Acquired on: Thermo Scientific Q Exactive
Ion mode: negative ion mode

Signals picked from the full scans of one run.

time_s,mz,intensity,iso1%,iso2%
467,196.842,4.2e4,-,-
467,156.066,4.1e4,-,-
467,271.041,3.9e4,-,-
467,285.182,3.8e4,-,-
467,284.981,3.6e4,-,-
469,123.048,2.7e5,-,-
469,105.038,2.5e5,-,-
469,199.170,2.3e5,-,-
469,182.057,1.5e5,-,-
469,89.035,1.1e5,-,-
469,223.038,6.2e4,-,-
469,280.987,5.8e4,-,-
469,212.068,5.0e4,-,-
469,156.030,4.0e4,-,-
470,167.836,4.0e5,-,-
470,135.031,3.8e5,-,-
470,115.076,2.9e5,9,-
470,146.024,2.6e5,10,-
470,135.045,2.2e5,-,-
470,86.025,1.4e5,-,-
470,152.883,1.2e5,-,-
470,143.071,1.1e5,-,-
470,282.984,6.7e4,-,-
470,173.829,5.6e4,-,-
470,217.030,5.4e4,-,-
470,172.088,5.3e4,-,-
470,220.929,5.2e4,-,-
470,216.077,3.9e4,-,-
470,209.069,3.7e4,-,-
470,91.031,3.7e4,-,-
472,169.833,3.0e5,-,-
472,134.047,2.8e5,-,-
472,261.067,2.4e5,-,-
472,326.110,2.1e5,-,-
472,150.886,1.4e5,-,-
472,218.934,1.3e5,-,-
472,219.141,1.2e5,18,31
472,118.030,1.1e5,-,-
472,183.069,9.4e4,-,-
472,265.075,8.9e4,-,-
472,136.991,7.5e4,-,-
472,156.018,7.4e4,-,-
472,122.025,6.5e4,-,-
472,204.046,6.3e4,-,-
472,97.965,6.2e4,-,-
472,173.093,6.1e4,-,-
472,162.019,5.2e4,-,-
472,319.055,5.0e4,-,-
472,136.893,4.7e4,-,-
472,92.025,4.5e4,-,-
472,282.109,4.1e4,-,-
472,327.181,3.9e4,-,-
472,100.022,3.9e4,-,-
472,236.052,3.8e4,-,-
472,317.058,3.8e4,-,-
472,340.943,3.7e4,-,-
473,129.092,1.6e5,-,-
473,85.999,1.4e5,-,-
473,219.175,1.0e5,-,-
473,94.030,7.6e4,-,-
473,156.005,5.6e4,-,-
473,132.045,5.3e4,-,-
473,329.085,4.7e4,-,-
473,252.045,4.4e4,-,-
475,165.019,8.2e4,-,-
476,250.048,7.0e4,-,-
476,310.973,5.1e4,-,-
476,297.014,4.8e4,-,-
477,98.025,1.6e5,-,-
477,171.832,1.4e5,-,-
477,210.842,6.7e4,-,-
477,211.946,6.6e4,-,-
477,139.984,6.4e4,-,-
477,122.061,6.3e4,-,-
477,231.062,5.8e4,-,-
477,165.050,4.5e4,-,-
479,293.028,6.0e4,-,-
479,111.031,3.9e4,-,-
480,155.027,1.3e5,-,-
483,268.801,7.3e4,-,-
485,235.072,1.8e5,12,-
485,208.845,5.3e4,-,-
485,210.950,5.2e4,-,-
486,245.060,1.4e5,-,-
486,151.062,6.4e4,-,-
486,196.073,5.0e4,-,-
488,250.981,2.2e5,-,-
488,95.980,1.1e5,-,-
488,252.978,8.9e4,-,-
488,176.983,5.4e4,-,-
488,270.798,5.1e4,-,-
488,266.804,4.1e4,-,-
490,156.998,8.5e4,-,-
490,311.103,4.3e4,-,-
490,253.032,3.7e4,-,-
492,255.089,2.3e5,12,-
492,76.970,2.2e5,-,-
492,435.152,2.1e5,20,-
492,411.107,2.1e5,21,31
492,375.131,1.9e5,19,-
492,193.013,1.4e5,-,-
492,156.001,1.2e5,-,-
492,114.031,8.5e4,-,-
492,245.053,7.1e4,-,-
492,141.070,5.5e4,-,-
492,195.010,4.4e4,-,-
492,97.004,4.0e4,-,-
493,96.977,7.1e4,-,-
493,214.995,4.9e4,-,-
493,79.939,4.3e4,-,-
495,359.151,6.5e4,-,-
498,235.953,2.2e5,-,-
501,286.912,6.2e4,-,-
501,112.015,6.0e4,-,-
502,199.058,4.6e4,-,-
502,218.053,4.4e4,-,-
504,244.109,1.3e5,-,-
504,140.963,5.8e4,-,-
504,281.108,5.6e4,-,-
507,163.082,1.4e5,-,-
513,174.036,1.5e5,-,-
513,176.033,4.6e4,-,-
514,201.055,3.7e4,-,-
515,132.900,1.4e5,-,-
517,198.892,5.4e4,-,-
518,135.894,3.0e5,6,31
518,130.051,6.1e4,-,-
518,155.009,3.6e4,-,-
520,89.051,1.8e5,-,-
520,141.070,6.6e4,-,-
520,172.088,5.1e4,-,-
520,200.889,3.8e4,-,-
521,259.113,1.4e5,-,-
521,313.098,7.0e4,-,-
521,103.006,6.7e4,-,-
521,187.042,5.0e4,-,-
523,176.002,1.4e5,-,-
523,224.803,1.3e5,-,-
523,176.983,5.9e4,-,-
523,235.068,3.7e4,-,-
524,140.964,5.7e4,-,-
526,201.057,1.6e5,-,-
526,71.013,6.7e4,-,-
527,153.103,2.3e5,7,-
527,121.944,1.9e5,-,-
527,185.043,1.8e5,-,-
527,229.072,4.9e4,-,-
529,194.906,2.5e5,-,-
529,195.906,3.8e4,-,-
530,88.997,1.8e5,-,-
530,336.135,1.2e5,19,-
530,171.027,4.0e4,-,-
531,103.073,1.7e5,-,-
531,115.007,3.9e4,-,-
533,249.051,5.8e4,-,-
533,229.009,4.8e4,-,-
533,226.801,4.8e4,-,-
533,206.046,3.6e4,-,-
534,222.936,4.5e4,-,-
537,128.035,2.0e5,-,-
537,141.070,7.4e4,-,-
539,156.965,5.3e4,-,-
540,117.055,8.0e4,-,-
540,123.988,7.6e4,-,-
540,140.964,6.1e4,-,-
540,180.926,5.8e4,-,-
540,204.970,4.6e4,-,-
540,84.045,4.0e4,-,-
542,181.009,9.3e4,-,-
543,153.103,1.1e5,-,-
546,278.000,9.9e4,-,-
546,236.953,8.5e4,-,-
546,193.910,5.8e4,-,-
548,285.085,3.1e5,14,-
548,225.064,2.2e5,-,-
548,283.023,6.8e4,-,-
548,307.067,6.0e4,-,-
548,211.882,3.8e4,-,-
549,164.137,3.9e5,-,-
549,95.025,2.4e5,-,-
549,112.985,1.4e5,-,-
549,72.009,9.7e4,-,-
549,299.070,9.6e4,-,-
549,140.963,7.8e4,-,-
549,398.123,6.3e4,-,-
549,120.987,4.3e4,-,-
549,159.092,4.1e4,-,-
549,346.018,3.8e4,-,-
550,186.103,3.5e5,-,-
550,171.139,3.1e5,13,-
550,142.066,1.7e5,-,-
550,88.997,1.4e5,-,-
550,204.079,1.3e5,-,-
550,151.026,1.2e5,-,-
550,288.060,1.2e5,-,-
550,318.999,1.0e5,-,-
550,487.112,1.0e5,-,-
550,407.172,8.4e4,-,-
550,130.066,4.9e4,-,-
550,227.005,4.4e4,-,-
550,159.066,4.2e4,-,-
550,277.015,3.9e4,-,-
550,250.145,3.9e4,-,-
550,247.990,3.8e4,-,-
550,376.958,3.8e4,-,-
552,368.161,2.6e5,17,-
552,119.050,2.5e5,-,-
552,356.171,1.5e5,-,-
552,429.154,1.3e5,23,-
552,239.059,1.3e5,-,-
552,89.051,1.2e5,-,-
552,171.102,1.1e5,-,-
552,312.908,9.8e4,-,-
552,235.072,9.2e4,-,-
552,448.102,9.0e4,-,-
552,99.926,7.6e4,-,-
552,198.954,7.5e4,-,-
552,320.997,7.4e4,-,-
552,348.139,7.4e4,-,-
552,131.071,6.3e4,-,-
552,157.077,5.4e4,-,-
552,425.123,5.4e4,-,-
552,105.960,5.1e4,-,-
552,157.024,4.9e4,-,-
552,258.921,4.8e4,-,-
552,157.050,4.7e4,-,-
552,200.174,4.7e4,-,-
552,241.056,4.2e4,-,-
552,188.905,4.0e4,-,-
552,180.066,4.0e4,-,-
552,147.022,3.7e4,-,-
553,232.069,3.6e5,-,-
553,390.143,3.1e5,25,-
553,227.201,1.0e5,-,-
553,115.920,9.9e4,-,-
553,334.152,9.8e4,-,-
553,306.083,9.5e4,-,-
553,262.022,7.9e4,-,-
553,330.919,7.5e4,-,-
553,433.135,6.1e4,-,-
553,213.186,5.9e4,-,-
553,145.050,5.8e4,-,-
553,338.037,5.4e4,-,-
553,577.204,5.3e4,-,-
553,160.935,4.8e4,-,-
553,314.905,4.7e4,-,-
553,412.125,4.6e4,-,-
553,148.970,4.2e4,-,-
553,327.086,3.9e4,-,-
555,118.066,2.5e5,-,-
555,200.048,2.0e5,13,35
555,340.033,1.8e5,14,49
555,72.009,1.7e5,-,-
555,146.061,1.2e5,-,-
555,218.006,6.8e4,-,-
555,168.041,5.9e4,-,-
555,385.108,5.9e4,-,-
555,163.063,5.9e4,-,-
555,538.192,5.2e4,-,-
555,284.096,5.2e4,-,-
555,186.077,5.0e4,-,-
555,367.106,4.8e4,-,-
555,327.181,4.6e4,-,-
555,183.102,4.0e4,-,-
556,101.061,3.8e5,-,-
556,127.897,3.7e5,-,-
556,204.064,3.3e5,10,-
556,302.106,2.0e5,-,-
556,322.061,1.4e5,-,-
556,445.091,1.3e5,26,38
556,391.125,7.3e4,-,-
556,122.024,7.3e4,-,-
556,158.126,5.5e4,-,-
556,123.858,3.7e4,-,-
556,105.046,3.7e4,-,-
557,249.049,2.0e5,-,-
557,248.054,1.3e5,-,-
557,158.939,1.0e5,-,-
557,262.048,8.3e4,-,-
557,192.030,5.7e4,-,-
557,159.085,4.1e4,-,-
557,209.154,3.7e4,-,-
559,88.998,9.5e4,-,-
559,209.949,8.3e4,-,-
559,117.928,7.8e4,-,-
559,147.102,7.5e4,-,-
559,146.988,7.1e4,-,-
559,409.091,6.5e4,-,-
559,141.071,6.4e4,-,-
559,279.989,4.2e4,-,-
559,304.033,4.2e4,-,-
559,223.798,3.9e4,-,-
559,187.097,3.7e4,-,-
560,95.025,2.6e5,-,-
560,130.051,4.3e4,-,-
560,150.019,3.7e4,-,-
562,106.041,3.6e5,-,-
562,216.087,1.2e5,-,-
562,210.040,6.1e4,-,-
562,328.078,5.8e4,-,-
562,280.050,5.3e4,-,-
563,101.061,4.0e5,-,-
563,189.070,3.5e5,8,-
563,238.039,4.5e4,-,-
563,327.994,4.3e4,-,-
563,200.119,3.8e4,-,-
564,88.040,2.8e5,-,-
564,286.067,1.0e5,-,-
564,140.964,7.3e4,-,-
564,165.055,4.1e4,-,-
564,137.035,4.0e4,-,-
566,207.077,1.1e5,-,-
567,318.028,2.3e5,-,-
567,445.199,1.7e5,22,-
567,459.195,9.8e4,-,-
567,334.020,9.4e4,-,-
567,346.015,9.1e4,-,-
567,143.021,6.9e4,-,-
567,145.050,6.3e4,-,-
567,218.066,5.5e4,-,-
567,323.080,5.1e4,-,-
567,127.040,4.8e4,-,-
567,307.112,4.3e4,-,-
569,300.106,2.9e5,11,-
569,405.164,6.9e4,-,-
569,204.099,6.9e4,-,-
569,221.110,6.5e4,-,-
569,385.072,5.2e4,-,-
569,361.039,5.0e4,-,-
569,147.085,4.5e4,-,-
569,382.109,3.8e4,-,-
570,124.984,3.2e5,-,-
570,201.124,1.5e5,-,-
570,77.015,1.3e5,-,-
570,298.044,6.4e4,-,-
570,241.217,6.0e4,-,-
570,336.017,5.7e4,-,-
570,322.088,5.6e4,-,-
570,282.096,4.1e4,-,-
570,240.075,3.8e4,-,-
570,392.068,3.8e4,-,-
572,181.073,2.6e5,-,-
572,267.094,2.4e5,-,-
572,218.006,1.1e5,-,-
574,127.001,1.1e5,-,-
574,190.051,8.5e4,-,-
574,235.061,6.1e4,-,-
574,123.989,5.2e4,-,-
574,183.004,5.0e4,-,-
574,132.982,4.4e4,-,-
574,123.056,3.6e4,-,-
576,109.040,3.0e5,-,-
576,260.083,2.1e5,-,-
576,233.064,1.7e5,-,-
576,221.104,7.1e4,-,-
576,223.020,6.3e4,-,-
577,72.009,9.6e4,-,-
577,170.082,4.2e4,-,-
577,165.040,4.1e4,-,-
579,242.078,2.4e5,-,-
579,194.045,1.1e5,-,-
579,226.801,5.8e4,-,-
579,352.213,4.9e4,-,-
580,131.138,3.9e5,-,-
580,164.004,3.3e5,-,-
580,317.148,3.1e5,-,-
580,213.093,2.4e5,-,-
580,236.105,1.7e5,-,-
580,221.154,1.3e5,-,-
580,240.085,1.3e5,-,-
580,364.124,9.4e4,-,-
580,242.151,7.8e4,-,-
580,215.015,7.7e4,-,-
580,175.001,7.6e4,-,-
580,281.249,7.2e4,-,-
580,302.099,5.8e4,-,-
580,216.087,5.3e4,-,-
580,278.055,3.9e4,-,-
581,294.179,3.0e5,-,-
581,219.101,3.0e5,-,-
581,283.264,3.0e5,-,-
581,409.147,2.4e5,-,-
581,244.099,1.7e5,-,-
581,173.004,1.5e5,-,-
581,321.080,1.4e5,-,-
581,215.065,1.4e5,-,-
581,388.184,1.1e5,-,-
581,295.166,1.0e5,-,-
581,329.152,9.9e4,-,-
581,323.156,9.0e4,-,-
581,233.154,7.7e4,-,-
581,180.037,5.9e4,-,-
581,248.057,4.8e4,-,-
583,306.049,2.9e5,-,-
583,221.800,1.6e5,-,-
583,445.199,1.4e5,-,-
583,265.075,9.8e4,-,-
583,365.166,8.9e4,-,-
583,169.087,7.8e4,-,-
583,227.074,7.1e4,-,-
